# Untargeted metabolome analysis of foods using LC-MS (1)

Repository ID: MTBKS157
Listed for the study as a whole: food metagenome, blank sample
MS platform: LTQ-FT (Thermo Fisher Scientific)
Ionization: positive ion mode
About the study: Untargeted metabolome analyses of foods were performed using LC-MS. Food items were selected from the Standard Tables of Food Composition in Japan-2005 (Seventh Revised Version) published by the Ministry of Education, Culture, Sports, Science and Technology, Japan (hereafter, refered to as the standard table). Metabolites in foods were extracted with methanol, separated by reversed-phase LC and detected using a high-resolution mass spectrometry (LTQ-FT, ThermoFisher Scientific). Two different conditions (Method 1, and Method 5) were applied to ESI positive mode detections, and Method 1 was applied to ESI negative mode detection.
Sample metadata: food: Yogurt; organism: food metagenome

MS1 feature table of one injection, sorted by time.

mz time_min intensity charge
560.320 51.75 9.2e4 -
516.969 51.75 8.4e4 -
561.195 51.75 8.3e4 -
959.671 51.75 8.2e4 -
677.016 51.75 7.3e4 -
747.092 51.75 7.2e4 -
481.134 51.75 5.9e4 -
1124.119 51.75 5.7e4 -
964.818 51.83 1.1e5 -
517.716 51.83 8.8e4 -
614.736 51.83 8.5e4 -
845.077 51.83 7.0e4 -
1120.610 51.83 6.3e4 -
613.686 51.83 5.9e4 -
563.832 51.83 5.8e4 -
778.438 51.83 3.8e4 -
967.406 51.91 7.3e4 -
324.207 51.91 4.2e4 -
790.735 52.00 3.1e5 3
785.746 52.00 2.3e5 -
786.078 52.00 1.6e5 1
1186.104 52.00 1.2e5 -
781.083 52.00 1.2e5 -
1170.137 52.08 1.7e5 -
1177.616 52.08 1.3e5 2
786.413 52.08 9.6e4 -
960.766 52.08 7.2e4 2
1171.128 52.17 2.3e5 -
847.817 52.17 5.9e4 3
899.495 52.26 3.3e5 -
908.520 52.26 3.1e5 3
899.245 52.26 3.0e5 2
656.341 52.26 1.9e5 1
898.993 52.26 1.6e5 -
899.998 52.26 1.6e5 -
1203.987 52.26 1.4e5 3
1210.338 52.26 9.0e4 -
1363.278 52.26 7.8e4 -
1216.969 52.26 4.8e4 -
1071.834 52.33 3.2e5 2
1071.582 52.33 2.6e5 2
1071.327 52.33 1.1e5 -
932.526 52.33 7.2e4 -
1076.091 52.33 3.0e4 -
1015.307 52.47 1.4e5 2
1015.055 52.47 1.1e5 2
1024.529 52.47 9.9e4 2
966.535 52.47 7.3e4 3
1020.286 52.47 4.4e4 -
1024.277 52.52 6.6e4 -
850.991 52.57 1.6e5 2
1042.910 52.57 1.0e5 3
1124.115 52.57 3.3e4 -
1276.711 52.63 2.9e5 3
1113.592 52.63 1.1e5 -
734.747 52.63 2.7e4 -
520.712 52.63 2.5e4 -
1113.849 52.72 2.9e5 2
963.001 52.72 2.6e5 1
953.778 52.72 2.3e5 -
1278.014 52.72 2.1e5 1
953.527 52.72 2.0e5 2
962.752 52.72 2.0e5 2
1278.353 52.72 1.9e5 -
1276.384 52.72 1.6e5 3
958.755 52.72 1.5e5 2
962.501 52.72 1.2e5 -
959.011 52.72 1.2e5 -
1282.999 52.72 9.0e4 3
953.281 52.72 9.0e4 -
955.007 52.72 6.8e4 2
614.738 52.72 5.4e4 -
759.618 52.72 5.4e4 -
954.769 52.72 5.4e4 2
673.220 52.72 4.6e4 -
1274.011 52.72 4.3e4 -
747.085 52.72 4.1e4 -
1279.692 52.72 3.6e4 -
766.776 52.81 1.6e5 3
1236.686 52.81 9.1e4 1
927.510 52.81 8.1e4 -
1380.983 52.81 2.9e4 -
846.066 52.81 1.9e4 -
560.753 52.81 1.6e4 -
976.532 52.88 1.9e4 -
773.102 52.88 1.4e4 -
1149.665 52.97 1.0e5 2
824.791 52.97 7.2e4 3
1331.734 53.04 6.6e4 -
999.054 53.04 5.7e4 -
998.803 53.04 4.9e4 2
1114.960 53.10 1.6e5 3
1127.587 53.10 7.6e4 -
832.462 53.10 7.0e4 2
1120.627 53.10 6.6e4 3
1122.272 53.10 5.9e4 -
832.213 53.10 5.4e4 2
1128.264 53.10 4.8e4 -
1050.075 53.10 4.3e4 -
1049.815 53.10 2.7e4 2
